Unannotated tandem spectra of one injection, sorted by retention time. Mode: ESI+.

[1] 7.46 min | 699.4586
Very strong, > 50 % at m/z 699.458.
Medium, 5–20 % at m/z 74.095, 77.896, 176.795, 187.112, 193.048, 244.227, 248.987, 270.295, 272.884, 293.858, 363.037, 415.699, 514.682, 626.915.

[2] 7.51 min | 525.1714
Very strong, > 50 % at m/z 79.098, 135.080, 151.075, 159.080, 192.143, 199.113, 231.139, 248.969, 266.132.
Strong, 20–50 % at m/z 53.053, 144.029, 144.918, 174.010, 242.873.

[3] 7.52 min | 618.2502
Very strong, > 50 % at m/z 292.263.
Strong, 20–50 % at m/z 310.273.
Medium, 5–20 % at m/z 257.225, 262.252, 274.252, 275.236, 420.175.
Weak, ≤ 5 % at m/z 81.069, 86.060, 95.085, 121.100, 145.101, 203.179, 221.977, 280.263, 293.246, 454.314, 472.326.

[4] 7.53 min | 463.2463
Very strong, > 50 % at m/z 109.065, 133.102, 161.133, 261.149, 293.174, 445.341.
Strong, 20–50 % at m/z 107.085, 123.081, 135.116, 147.081, 149.096, 151.075, 189.090, 191.106, 203.107, 301.190, 335.150, 335.186.

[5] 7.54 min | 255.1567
Very strong, > 50 % at m/z 255.156.
Weak, ≤ 5 % at m/z 157.101, 159.118, 182.015, 195.117, 195.138, 199.112, 209.096, 209.132, 211.148, 213.126, 227.107, 227.143, 227.179, 231.024, 237.092, 237.128, 237.164.

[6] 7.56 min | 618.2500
Very strong, > 50 % at m/z 292.263.
Strong, 20–50 % at m/z 310.273.
Medium, 5–20 % at m/z 159.116, 254.875, 257.225, 274.251.
Weak, ≤ 5 % at m/z 79.022, 81.069, 127.929, 129.988, 168.035, 172.911, 177.089, 214.026, 326.882, 339.156, 527.007.

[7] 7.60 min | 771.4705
Very strong, > 50 % at m/z 771.468.
Strong, 20–50 % at m/z 711.446.
Medium, 5–20 % at m/z 693.434.
Weak, ≤ 5 % at m/z 60.958, 88.110, 99.051, 111.136, 112.917, 189.227, 194.836, 221.106, 353.191, 580.468, 631.314, 751.216, 753.448.

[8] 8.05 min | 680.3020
Very strong, > 50 % at m/z 282.205, 438.112, 516.366, 534.377, 552.387.
Strong, 20–50 % at m/z 156.101, 310.200, 322.236, 460.340, 517.369, 535.380, 553.391, 680.298.
Medium, 5–20 % at m/z 208.169, 283.208, 439.115, 442.331, 478.351.

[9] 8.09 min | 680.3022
Very strong, > 50 % at m/z 282.205, 438.111, 516.364, 534.376, 552.387.
Strong, 20–50 % at m/z 156.101, 310.200, 322.236, 460.340, 680.294.
Medium, 5–20 % at m/z 196.134, 208.170, 364.075, 442.329, 478.352, 498.358, 644.273, 662.287.

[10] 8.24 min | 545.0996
Very strong, > 50 % at m/z 317.083, 394.993, 545.096.
Strong, 20–50 % at m/z 449.109.
Medium, 5–20 % at m/z 153.000, 165.090, 243.001, 275.036, 352.948, 385.214, 421.078.
Weak, ≤ 5 % at m/z 96.080, 255.084, 332.992, 503.048.

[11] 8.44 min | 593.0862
Very strong, > 50 % at m/z 317.083, 442.979, 593.083.
Strong, 20–50 % at m/z 385.215, 469.064, 497.095.
Medium, 5–20 % at m/z 153.000, 165.090, 275.037, 290.986, 343.167.
Weak, ≤ 5 % at m/z 164.081, 334.241, 342.159, 380.979, 400.929.

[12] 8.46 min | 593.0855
Very strong, > 50 % at m/z 317.083, 442.979, 593.083.
Strong, 20–50 % at m/z 290.987, 385.215, 469.064, 497.095.
Medium, 5–20 % at m/z 153.000, 165.090, 275.035, 343.169.
Weak, ≤ 5 % at m/z 123.079, 149.096, 334.240, 335.241, 380.978, 400.932, 551.032.

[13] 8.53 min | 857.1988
Very strong, > 50 % at m/z 693.306.
Strong, 20–50 % at m/z 531.253, 695.325.
Medium, 5–20 % at m/z 127.125, 347.091, 363.090, 533.268.
Weak, ≤ 5 % at m/z 63.994, 105.058, 157.982, 181.848, 187.946, 243.102, 284.108, 387.223, 445.062, 446.211, 623.536.

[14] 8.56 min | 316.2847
Very strong, > 50 % at m/z 88.075, 255.231, 316.285.
Strong, 20–50 % at m/z 106.086.
Weak, ≤ 5 % at m/z 70.065.

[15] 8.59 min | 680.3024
Very strong, > 50 % at m/z 534.378, 552.391, 680.294.
Strong, 20–50 % at m/z 156.101, 282.206, 310.200, 438.114, 478.352, 516.365.
Medium, 5–20 % at m/z 184.073, 195.138, 196.133, 322.236, 460.342, 580.190, 606.259, 644.568, 662.278.

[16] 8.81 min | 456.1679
Very strong, > 50 % at m/z 456.167.
Medium, 5–20 % at m/z 291.194, 372.110, 375.251, 376.254, 382.094.
Weak, ≤ 5 % at m/z 57.070, 274.167, 289.036, 290.186, 292.199, 318.180, 373.092, 374.098, 374.243, 381.099, 383.098, 438.157.

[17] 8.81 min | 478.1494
Very strong, > 50 % at m/z 478.148.
Weak, ≤ 5 % at m/z 396.225.

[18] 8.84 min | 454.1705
Very strong, > 50 % at m/z 454.168.
Medium, 5–20 % at m/z 104.106, 291.193, 370.111, 375.250, 380.095.
Weak, ≤ 5 % at m/z 57.070, 86.096, 184.073, 274.166, 287.037, 290.186, 318.178, 371.094, 374.241, 436.160.

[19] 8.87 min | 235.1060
Very strong, > 50 % at m/z 151.038, 235.105.
Strong, 20–50 % at m/z 111.053.
Weak, ≤ 5 % at m/z 152.042.

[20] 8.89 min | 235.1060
Very strong, > 50 % at m/z 235.105.
Strong, 20–50 % at m/z 151.038.
Medium, 5–20 % at m/z 111.053.
Weak, ≤ 5 % at m/z 152.042.

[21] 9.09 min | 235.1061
Very strong, > 50 % at m/z 235.106.
Strong, 20–50 % at m/z 151.038.
Medium, 5–20 % at m/z 111.053.
Weak, ≤ 5 % at m/z 175.111, 217.121.

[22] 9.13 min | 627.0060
Very strong, > 50 % at m/z 396.991, 531.016.
Strong, 20–50 % at m/z 244.999, 397.994, 465.123, 627.004.
Medium, 5–20 % at m/z 153.000, 354.945, 395.997, 398.991, 466.127, 502.984, 529.018, 530.021, 532.019.
Weak, ≤ 5 % at m/z 334.991, 423.077, 503.988.

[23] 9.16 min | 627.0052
Very strong, > 50 % at m/z 396.991, 531.016.
Strong, 20–50 % at m/z 244.999, 465.124, 627.004.
Medium, 5–20 % at m/z 153.000, 354.945, 398.990, 423.077, 502.985, 529.017.
Weak, ≤ 5 % at m/z 164.083, 229.004, 290.983, 334.991, 397.994, 500.986.

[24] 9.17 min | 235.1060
Very strong, > 50 % at m/z 235.106.
Strong, 20–50 % at m/z 151.038.
Medium, 5–20 % at m/z 111.053.
Weak, ≤ 5 % at m/z 175.148, 217.122.

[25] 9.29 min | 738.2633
Very strong, > 50 % at m/z 574.372.
Strong, 20–50 % at m/z 575.375, 576.387.
Medium, 5–20 % at m/z 400.231, 577.390.
Weak, ≤ 5 % at m/z 59.073, 132.101, 190.107, 320.170, 440.262, 610.348, 738.258.

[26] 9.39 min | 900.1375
Very strong, > 50 % at m/z 572.356, 574.372.
Medium, 5–20 % at m/z 132.101, 190.107, 320.169, 400.232, 494.309, 573.361, 575.375, 576.388, 608.332, 610.348, 736.244, 738.259.
Weak, ≤ 5 % at m/z 264.143, 360.201, 440.263, 520.324.

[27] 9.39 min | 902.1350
Very strong, > 50 % at m/z 572.356, 574.371.
Medium, 5–20 % at m/z 132.102, 190.107, 320.169, 400.232, 494.311, 576.383, 610.338, 736.246, 738.247.
Weak, ≤ 5 % at m/z 360.201, 440.263, 520.330, 573.364, 608.335, 612.347, 740.260.

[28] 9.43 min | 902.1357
Very strong, > 50 % at m/z 572.356, 574.370.
Strong, 20–50 % at m/z 576.383.
Medium, 5–20 % at m/z 132.101, 190.107, 320.168, 360.201, 400.232, 494.309, 610.338, 736.247, 738.245.
Weak, ≤ 5 % at m/z 184.072, 440.263, 573.365, 608.329, 612.349, 740.255.

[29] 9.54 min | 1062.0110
Very strong, > 50 % at m/z 572.356.
Strong, 20–50 % at m/z 570.342, 574.372.
Medium, 5–20 % at m/z 132.102, 190.108, 320.169, 440.264, 492.289, 571.343, 606.312, 608.332, 734.228, 736.241.
Weak, ≤ 5 % at m/z 248.150, 464.264, 494.309, 573.366, 700.266.

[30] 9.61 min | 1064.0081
Very strong, > 50 % at m/z 572.356.
Strong, 20–50 % at m/z 570.339, 574.371.
Medium, 5–20 % at m/z 190.106, 264.142, 320.168, 400.229, 492.289, 494.307, 571.343, 573.358, 608.330, 610.326, 736.238, 738.233.
Weak, ≤ 5 % at m/z 132.101, 382.160, 464.262.

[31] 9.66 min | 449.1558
Very strong, > 50 % at m/z 421.133, 426.138, 444.149.
Strong, 20–50 % at m/z 449.154.
Medium, 5–20 % at m/z 365.084, 403.122, 408.126.
Weak, ≤ 5 % at m/z 369.295, 383.095, 385.112, 439.141.

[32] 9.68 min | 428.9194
Very strong, > 50 % at m/z 428.918.
Strong, 20–50 % at m/z 210.007.
Medium, 5–20 % at m/z 212.004, 248.023, 261.031, 392.941.
Weak, ≤ 5 % at m/z 144.918, 197.000, 209.000, 211.014, 235.015, 250.020, 263.028, 284.024, 311.293, 318.992, 320.988, 390.945.

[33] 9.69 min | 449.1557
Very strong, > 50 % at m/z 421.133, 426.138, 444.148.
Strong, 20–50 % at m/z 403.121, 449.155.
Medium, 5–20 % at m/z 383.097, 408.126.
Weak, ≤ 5 % at m/z 119.085, 131.086, 137.096, 151.075, 155.010, 159.117, 243.047, 365.085, 369.296, 401.106, 439.142.

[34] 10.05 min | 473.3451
Very strong, > 50 % at m/z 473.342.
Strong, 20–50 % at m/z 473.285.

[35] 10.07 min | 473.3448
Very strong, > 50 % at m/z 473.284, 473.342.

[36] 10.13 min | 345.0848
Very strong, > 50 % at m/z 345.085.
Weak, ≤ 5 % at m/z 106.086, 109.100, 139.075, 145.101, 225.146, 243.177, 248.155, 251.142, 265.180, 266.167, 285.116, 285.147, 299.163, 313.177, 313.215, 327.159, 330.059.

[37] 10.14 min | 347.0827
Very strong, > 50 % at m/z 347.081.
Weak, ≤ 5 % at m/z 82.971, 108.033, 109.101, 145.101, 154.134, 173.132, 174.127, 200.188, 223.111, 251.143, 265.179, 266.166, 287.198, 293.157, 301.142, 303.995, 316.709.

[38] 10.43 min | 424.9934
Very strong, > 50 % at m/z 424.992.
Weak, ≤ 5 % at m/z 52.079, 69.069, 78.907, 87.113, 95.085, 119.160, 123.116, 125.877, 149.131, 152.852, 247.147, 317.035, 363.205, 407.290, 407.328.

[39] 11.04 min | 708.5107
Very strong, > 50 % at m/z 495.264, 551.325.
Strong, 20–50 % at m/z 607.389.
Medium, 5–20 % at m/z 227.200, 439.199, 498.375.
Weak, ≤ 5 % at m/z 236.148, 446.342, 472.359, 663.442.

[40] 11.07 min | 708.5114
Very strong, > 50 % at m/z 495.264, 551.326.
Strong, 20–50 % at m/z 607.388.
Medium, 5–20 % at m/z 227.199, 439.202.
Weak, ≤ 5 % at m/z 446.345, 472.360, 498.378, 553.328, 663.453.

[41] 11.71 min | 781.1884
Very strong, > 50 % at m/z 781.185.
Weak, ≤ 5 % at m/z 74.062, 83.018, 85.070, 88.895, 111.990, 124.059, 144.060, 251.919, 278.982, 289.336, 383.837, 445.111, 600.222.

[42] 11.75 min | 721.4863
Very strong, > 50 % at m/z 721.496.
Strong, 20–50 % at m/z 397.273, 469.277, 493.273.
Medium, 5–20 % at m/z 385.288, 467.258, 495.285.
Weak, ≤ 5 % at m/z 65.030, 82.041, 98.007, 109.101, 185.041, 206.247, 361.241, 432.893, 580.240, 628.596, 712.186.

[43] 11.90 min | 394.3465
Very strong, > 50 % at m/z 70.909, 76.111, 76.894, 113.048, 149.995, 151.051, 182.838, 211.934, 360.801.

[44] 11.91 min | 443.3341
Very strong, > 50 % at m/z 443.340.
Strong, 20–50 % at m/z 385.177.
Weak, ≤ 5 % at m/z 80.947, 403.188, 426.200.

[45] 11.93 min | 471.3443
Very strong, > 50 % at m/z 471.344.
Medium, 5–20 % at m/z 386.181.
Weak, ≤ 5 % at m/z 61.916, 123.973, 136.969, 413.213.

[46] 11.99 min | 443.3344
Very strong, > 50 % at m/z 443.341.
Medium, 5–20 % at m/z 385.177.
Weak, ≤ 5 % at m/z 80.948, 403.188.

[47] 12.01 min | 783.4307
Very strong, > 50 % at m/z 555.219.
Strong, 20–50 % at m/z 556.222, 783.426.
Medium, 5–20 % at m/z 270.985, 273.179.
Weak, ≤ 5 % at m/z 329.026, 557.220.

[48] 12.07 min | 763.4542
Very strong, > 50 % at m/z 325.235, 535.432, 537.438.
Strong, 20–50 % at m/z 326.237, 536.434.
Medium, 5–20 % at m/z 198.973, 230.992, 285.243, 286.246, 307.223, 327.244, 553.240.
Weak, ≤ 5 % at m/z 149.020, 232.990, 249.002, 250.008, 250.999, 308.226.

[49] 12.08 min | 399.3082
Very strong, > 50 % at m/z 399.307.
Weak, ≤ 5 % at m/z 323.792, 381.312.

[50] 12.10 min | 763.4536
Very strong, > 50 % at m/z 325.234, 535.431, 537.438.
Strong, 20–50 % at m/z 326.237, 536.434.
Medium, 5–20 % at m/z 285.242, 307.223, 327.240.
Weak, ≤ 5 % at m/z 149.021, 198.974, 230.992, 232.988, 249.003, 286.245, 287.247, 294.163, 309.230, 553.243.

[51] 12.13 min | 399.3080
Very strong, > 50 % at m/z 399.305.
Weak, ≤ 5 % at m/z 152.027, 381.309.

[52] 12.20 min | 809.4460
Very strong, > 50 % at m/z 555.219, 581.235, 809.442.
Medium, 5–20 % at m/z 270.985, 273.180, 299.196, 329.026.
Weak, ≤ 5 % at m/z 230.991.

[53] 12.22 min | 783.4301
Very strong, > 50 % at m/z 555.219.
Strong, 20–50 % at m/z 556.222, 783.427.
Medium, 5–20 % at m/z 270.985, 273.179, 329.027, 557.221.
Weak, ≤ 5 % at m/z 288.996.

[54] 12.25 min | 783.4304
Very strong, > 50 % at m/z 555.219.
Strong, 20–50 % at m/z 556.222, 783.427.
Medium, 5–20 % at m/z 270.985, 273.179, 557.219.
Weak, ≤ 5 % at m/z 288.995, 329.027.

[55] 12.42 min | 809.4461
Very strong, > 50 % at m/z 555.218, 581.234, 809.440.
Medium, 5–20 % at m/z 270.985, 273.179, 299.194, 329.027.
Weak, ≤ 5 % at m/z 70.983, 75.890, 104.902, 110.017, 123.030, 129.986, 288.995, 630.717, 659.083, 698.887, 759.888.

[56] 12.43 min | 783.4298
Very strong, > 50 % at m/z 555.219.
Strong, 20–50 % at m/z 556.222, 783.426.
Medium, 5–20 % at m/z 270.985, 273.179.
Weak, ≤ 5 % at m/z 288.996, 329.027.

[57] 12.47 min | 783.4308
Very strong, > 50 % at m/z 555.219.
Strong, 20–50 % at m/z 556.223, 783.427.
Medium, 5–20 % at m/z 270.985, 273.180, 329.027.
Weak, ≤ 5 % at m/z 288.997.

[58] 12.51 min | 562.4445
Very strong, > 50 % at m/z 320.218.
Strong, 20–50 % at m/z 57.063, 96.132, 100.999, 106.006, 109.903, 148.857, 181.226, 237.274, 243.098, 291.950, 331.247, 491.742.
Medium, 5–20 % at m/z 57.054, 67.028, 301.128.

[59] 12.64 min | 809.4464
Very strong, > 50 % at m/z 555.219, 581.234, 809.441.
Strong, 20–50 % at m/z 270.985.
Medium, 5–20 % at m/z 273.180, 299.195, 329.027.
Weak, ≤ 5 % at m/z 177.792, 200.795, 236.295, 253.938, 259.727, 288.997, 307.225, 324.870, 333.240, 431.385.

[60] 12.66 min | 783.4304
Very strong, > 50 % at m/z 555.219.
Strong, 20–50 % at m/z 783.426.
Medium, 5–20 % at m/z 270.985, 273.179, 556.222.
Weak, ≤ 5 % at m/z 329.027.

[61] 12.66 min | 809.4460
Very strong, > 50 % at m/z 555.218, 581.234, 809.441.
Medium, 5–20 % at m/z 270.984, 273.179, 299.194, 329.026.
Weak, ≤ 5 % at m/z 67.046, 230.991, 288.995, 556.216, 582.231.

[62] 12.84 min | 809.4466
Very strong, > 50 % at m/z 555.219, 581.234, 809.442.
Strong, 20–50 % at m/z 270.985.
Medium, 5–20 % at m/z 273.179, 299.196, 329.028.
Weak, ≤ 5 % at m/z 71.101, 288.998, 479.293, 583.892, 628.172.

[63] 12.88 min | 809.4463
Very strong, > 50 % at m/z 555.219, 581.235, 809.442.
Strong, 20–50 % at m/z 270.985.
Medium, 5–20 % at m/z 273.180, 299.194, 329.026.
Weak, ≤ 5 % at m/z 97.099, 111.984, 155.056, 167.916, 218.013, 227.170, 288.995, 317.207, 345.773, 429.662, 443.076.

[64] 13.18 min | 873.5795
Very strong, > 50 % at m/z 534.255, 593.271, 594.274, 595.279.
Strong, 20–50 % at m/z 533.253, 535.258.
Medium, 5–20 % at m/z 592.266, 873.574.

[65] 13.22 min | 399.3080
Very strong, > 50 % at m/z 399.307.
Weak, ≤ 5 % at m/z 381.312.

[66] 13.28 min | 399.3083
Very strong, > 50 % at m/z 399.306.
Strong, 20–50 % at m/z 399.268.
Medium, 5–20 % at m/z 399.161.

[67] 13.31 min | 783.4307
Very strong, > 50 % at m/z 555.218.
Strong, 20–50 % at m/z 783.427.
Medium, 5–20 % at m/z 270.985, 273.178, 329.026.

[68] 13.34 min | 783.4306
Very strong, > 50 % at m/z 555.219.
Strong, 20–50 % at m/z 783.427.
Medium, 5–20 % at m/z 270.984, 273.180.
Weak, ≤ 5 % at m/z 79.897, 329.027.

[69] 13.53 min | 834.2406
Very strong, > 50 % at m/z 167.055, 239.094, 299.061, 355.069, 357.067.
Strong, 20–50 % at m/z 91.057, 225.042, 240.095, 241.091, 285.008, 300.061, 301.058, 356.069, 359.028, 360.029, 361.026.
Medium, 5–20 % at m/z 149.045, 375.077.

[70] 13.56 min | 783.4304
Very strong, > 50 % at m/z 555.219, 783.427.
Medium, 5–20 % at m/z 270.984, 273.181.
Weak, ≤ 5 % at m/z 54.897, 93.076, 148.924, 149.050, 302.064, 318.739, 319.303, 395.417, 495.915, 501.017, 551.029, 555.300, 733.860, 748.201.

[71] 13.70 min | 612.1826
Very strong, > 50 % at m/z 239.094, 355.068, 357.067.
Strong, 20–50 % at m/z 91.057, 167.054, 241.091, 299.060, 301.058, 356.069.
Medium, 5–20 % at m/z 114.073, 240.095, 285.007, 287.007, 288.985, 300.061, 373.077, 375.077, 420.991.

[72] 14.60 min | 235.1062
Very strong, > 50 % at m/z 235.106.
Strong, 20–50 % at m/z 151.038.
Medium, 5–20 % at m/z 111.053.
Weak, ≤ 5 % at m/z 95.085, 115.036, 147.117, 161.096, 175.075, 175.112, 179.106, 189.091, 189.127, 193.085, 193.122, 207.052, 207.102, 217.084, 217.121.

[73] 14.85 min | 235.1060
Very strong, > 50 % at m/z 235.105.
Strong, 20–50 % at m/z 151.038.
Medium, 5–20 % at m/z 111.053.
Weak, ≤ 5 % at m/z 161.095, 165.091, 175.075, 175.111, 179.106, 189.091, 189.127, 193.084, 193.121, 207.053, 207.100, 211.927, 217.085, 217.122, 217.158.

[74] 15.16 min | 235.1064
Very strong, > 50 % at m/z 235.107.
Strong, 20–50 % at m/z 151.038.
Medium, 5–20 % at m/z 111.053, 175.076, 179.107, 189.091, 217.087.
Weak, ≤ 5 % at m/z 133.102, 147.080, 151.076, 161.061, 161.097, 175.112, 177.092, 189.128, 193.085, 193.123, 217.123.

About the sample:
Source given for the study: environmental samples
Instrument: LTQ Orbitrap Elite
Study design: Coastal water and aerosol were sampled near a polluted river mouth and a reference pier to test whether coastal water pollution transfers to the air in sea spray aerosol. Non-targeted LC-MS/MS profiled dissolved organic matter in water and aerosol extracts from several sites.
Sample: setting: surf zone; method: LC-MS/MS positive mode, LTQ Orbitrap Elite; material: seawater or river water; extract: PPL solid-phase extraction; latitude and longitude as deposited: 32.87 N, 117.26 W
Dataset: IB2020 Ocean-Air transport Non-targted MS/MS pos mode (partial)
